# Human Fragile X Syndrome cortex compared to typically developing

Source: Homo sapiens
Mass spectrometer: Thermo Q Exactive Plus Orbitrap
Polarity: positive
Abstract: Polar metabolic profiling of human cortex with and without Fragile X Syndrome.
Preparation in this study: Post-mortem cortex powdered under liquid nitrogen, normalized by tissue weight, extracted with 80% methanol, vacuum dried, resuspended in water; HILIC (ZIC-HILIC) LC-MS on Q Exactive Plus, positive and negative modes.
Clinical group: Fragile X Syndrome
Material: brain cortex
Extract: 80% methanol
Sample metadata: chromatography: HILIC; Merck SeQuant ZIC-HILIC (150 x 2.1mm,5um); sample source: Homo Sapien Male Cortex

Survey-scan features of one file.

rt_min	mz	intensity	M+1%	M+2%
1.63	546.356	5.6e4	-	-
1.65	313.273	5.2e5	23	-
1.65	482.324	4.4e5	-	-
1.65	756.634	2.8e5	58	-
1.65	738.624	1.9e5	50	-
1.65	466.329	1.7e5	-	-
1.65	574.311	1.3e5	-	-
1.65	286.238	1.1e5	-	-
1.65	533.288	1.1e5	-	-
1.65	475.282	9.8e4	-	-
1.65	253.216	9.2e4	-	-
1.65	530.324	7.8e4	-	-
1.65	179.034	7.7e4	-	-
1.65	214.071	7.3e4	-	-
1.65	167.034	6.7e4	-	-
1.65	155.010	6.6e4	-	-
1.65	596.596	5.8e4	-	-
1.65	230.248	5.5e4	-	-
1.68	464.313	2.8e5	29	-
1.68	502.292	2.3e5	-	-
1.68	338.341	2.1e5	-	-
1.68	337.273	1.6e5	-	-
1.68	565.313	1.4e5	-	-
1.68	572.299	1.4e5	-	-
1.68	481.312	1.1e5	-	-
1.68	370.295	9.8e4	-	-
1.68	860.313	8.2e4	-	-
1.68	103.778	6.8e4	-	-
1.70	204.087	4.7e5	-	-
1.70	581.308	4.1e5	-	-
1.70	138.055	3.6e5	-	-
1.70	186.076	3.3e5	-	-
1.70	603.293	2.4e5	-	-
1.70	385.273	1.6e5	-	-
1.70	924.502	1.3e5	94	-
1.70	292.300	9.7e4	-	-
1.70	103.723	7.2e4	-	-
1.70	546.283	5.3e4	-	-
1.73	527.296	1.1e5	-	-
1.73	272.258	9.2e4	-	-
